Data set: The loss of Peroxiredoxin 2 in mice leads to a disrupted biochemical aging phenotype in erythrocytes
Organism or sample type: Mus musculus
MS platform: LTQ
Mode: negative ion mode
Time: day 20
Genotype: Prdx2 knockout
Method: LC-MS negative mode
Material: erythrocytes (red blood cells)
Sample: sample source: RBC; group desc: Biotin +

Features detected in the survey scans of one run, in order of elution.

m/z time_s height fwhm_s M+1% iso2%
531.6 310 2.1e3 3 - -
734.3 310 1.6e3 2 - -
465.3 310 1.6e3 3 - -
533.2 310 1.6e3 3 - -
537.3 310 1.5e3 6 - -
576.3 310 1.3e3 11 - -
260.4 310 1.2e3 4 - -
524.0 310 1.2e3 3 - -
885.3 310 1.2e3 6 76 -
566.4 310 1.0e3 4 - -
526.3 310 9.8e2 4 - -
377.7 310 5.8e3 2 - -
424.2 310 4.2e3 2 - -
425.2 310 4.0e3 4 - -
426.3 310 3.6e3 2 - -
658.3 310 3.2e3 2 - -
455.2 310 2.0e3 5 - -
535.6 310 1.3e3 3 - -
520.2 310 1.0e3 2 - -
291.2 311 1.0e4 3 - -
265.4 311 7.8e3 2 - -
379.4 311 7.1e3 3 - -
324.4 311 3.1e3 7 - -
656.2 311 2.9e3 2 - -
233.2 311 2.7e3 7 - -
217.2 311 2.1e3 7 - -
763.5 311 1.7e3 6 - -
625.6 311 1.7e3 2 - -
666.2 311 1.5e3 3 - -
928.8 311 1.2e3 6 - -
288.1 311 4.3e3 2 - -
147.1 311 4.1e3 59 - -
406.5 311 3.4e3 5 - -
756.2 311 2.9e3 3 63 -
289.3 311 2.8e3 3 - -
352.6 311 2.4e3 5 - -
459.4 311 2.0e3 3 - -
416.2 312 4.2e3 2 - -
366.4 312 3.4e3 4 - -
513.0 312 1.3e3 6 - -
687.2 312 1.1e3 3 - -
401.4 312 5.7e3 2 - -
462.5 312 5.0e3 2 - -
457.1 312 4.8e3 3 45 -
160.2 312 2.7e3 8 - -
682.3 312 1.6e3 3 - -
931.0 312 1.5e3 4 - -
574.9 312 1.4e3 3 - -
722.7 312 1.3e3 3 - -
320.3 313 9.8e3 3 - -
399.2 313 8.9e3 5 - -
223.3 313 7.9e3 2 - -
221.3 313 7.6e3 2 - -
406.2 313 7.3e3 3 - -
426.5 313 5.7e3 2 - -
460.2 313 3.7e3 2 - -
247.2 313 2.6e3 3 - -
560.1 313 1.5e3 3 - -
528.1 313 1.2e3 4 - -
413.3 313 4.2e3 3 - -
358.2 313 2.7e3 6 - -
491.9 313 2.1e3 4 - -
323.1 313 2.0e3 2 - -
572.3 313 1.7e3 2 - -
562.2 313 1.3e3 3 - -
264.3 313 6.9e3 5 - -
220.3 313 5.8e3 3 - -
212.3 313 4.7e3 5 - -
808.1 313 4.3e3 2 - -
461.2 313 3.7e3 3 - -
500.3 313 3.3e3 2 - -
678.2 313 3.1e3 3 - -
873.3 313 1.9e3 3 - -
246.2 313 1.9e3 4 - -
820.3 313 1.4e3 13 - -
561.1 313 1.3e3 3 - -
478.3 314 7.2e3 3 29 -
479.1 314 4.3e3 3 - -
448.4 314 4.0e3 5 - -
425.5 314 3.5e3 4 - -
238.2 314 3.2e3 3 - -
777.5 314 2.4e3 4 - -
559.4 314 2.0e3 6 - -
843.4 314 1.9e3 4 - -
496.3 314 1.8e3 4 - -
627.4 314 1.6e3 4 - -
235.2 314 1.1e4 2 - -
104.3 314 5.5e3 21 - -
518.4 314 4.9e3 4 50 -
630.1 314 4.3e3 3 - -
493.1 314 3.8e3 6 - -
142.3 314 2.9e3 7 - -
118.2 314 2.9e3 20 - -
260.1 314 1.7e3 4 - -
539.0 314 1.4e3 4 - -
714.3 314 1.1e3 8 - -
644.1 315 1.2e4 2 - -
262.2 315 1.0e4 3 - -
525.2 315 8.8e3 2 - -
518.7 315 6.6e3 3 37 24
570.1 315 6.6e3 2 - -
438.2 315 6.0e3 2 - -
515.3 315 6.0e3 2 54 -
654.1 315 5.9e3 2 - -
321.3 315 4.4e3 5 - -
510.3 315 3.8e3 1 - -
236.2 315 3.6e3 5 - -
612.9 315 3.4e3 2 - -
662.3 315 2.8e3 3 - -
482.2 315 2.5e3 3 - -
782.4 315 2.4e3 4 - -
637.4 315 2.2e3 7 - -
641.5 315 1.6e3 4 - -
558.2 315 1.6e3 3 - -
659.6 315 1.5e3 6 - -
366.2 315 1.3e3 2 - -
289.2 315 9.4e3 5 - -
760.4 315 8.8e3 3 67 -
472.4 315 8.3e3 3 - -
386.6 315 8.2e3 2 - -
268.4 315 8.0e3 3 - -
407.3 315 6.2e3 3 - -
152.2 315 6.0e3 8 - -
393.4 315 5.8e3 5 - -
859.0 315 5.3e3 2 - -
480.1 315 5.1e3 3 - -
374.2 315 4.9e3 4 - -
451.3 315 4.3e3 3 - -
661.6 315 4.3e3 3 - -
470.3 315 4.2e3 4 - -
237.3 315 3.9e3 4 - -
435.4 315 3.9e3 5 - -
481.2 315 3.4e3 3 - -
692.4 315 3.3e3 4 - -
565.7 315 3.2e3 2 - -
304.3 315 3.0e3 5 - -
789.6 315 2.7e3 3 73 -
828.9 315 2.5e3 2 - -
872.2 315 1.9e3 4 - -
716.4 315 1.7e3 4 - -
556.1 315 1.7e3 10 - -
744.4 316 1.0e4 2 57 -
791.8 316 9.5e3 3 - -
282.3 316 6.9e3 9 - -
111.1 316 6.5e3 6 - -
364.1 316 6.2e3 12 - -
373.2 316 6.0e3 4 - -
261.2 316 5.4e3 4 - -
483.2 316 4.6e3 3 - -
401.1 316 4.5e3 3 - -
759.5 316 4.2e3 3 - -
505.3 316 4.1e3 3 - -
770.7 316 4.1e3 3 - -
272.4 316 3.8e3 3 - -
833.7 316 3.4e3 3 - -
130.2 316 3.3e3 9 - -
388.3 316 2.8e3 5 - -
240.3 316 2.8e3 4 - -
634.7 316 2.7e3 4 - -
532.5 316 2.3e3 6 - -
873.8 316 2.0e3 4 - -
503.5 316 1.6e3 6 - -
730.4 316 9.7e3 2 27 -
356.3 316 7.7e3 6 - -
406.5 316 7.6e3 3 - -
411.4 316 7.5e3 3 - -
419.9 316 6.8e3 3 - -
288.9 316 6.0e3 2 - -
257.3 316 5.6e3 6 - -
370.3 316 5.0e3 3 - -
248.4 316 4.2e3 2 - -
763.5 316 3.3e3 2 - -
559.7 316 3.2e3 3 - -
352.4 316 3.2e3 2 - -
507.4 316 2.6e3 3 - -
541.5 316 2.5e3 4 - -
685.3 316 1.6e3 5 - -
607.6 316 1.5e3 5 - -
405.4 316 8.9e3 8 - -
271.3 316 8.3e3 5 - -
533.4 316 7.1e3 4 - -
197.2 316 7.0e3 3 - -
288.3 316 6.3e3 3 - -
302.3 316 3.7e3 6 - -
176.1 316 3.2e3 6 - -
390.3 316 2.5e3 2 - -
610.4 316 1.6e3 3 - -
604.5 316 1.1e3 3 - -
418.3 317 1.0e4 8 - -
380.8 317 8.5e3 3 - -
648.3 317 8.2e3 1 - -
177.2 317 5.9e3 7 - -
508.4 317 5.0e3 5 - -
384.4 317 4.3e3 2 - -
209.3 317 3.6e3 4 - -
626.7 317 2.8e3 3 - -
777.2 317 1.1e4 2 - -
471.1 317 1.0e4 3 - -
834.4 317 1.0e4 2 - -
464.5 317 9.6e3 4 - -
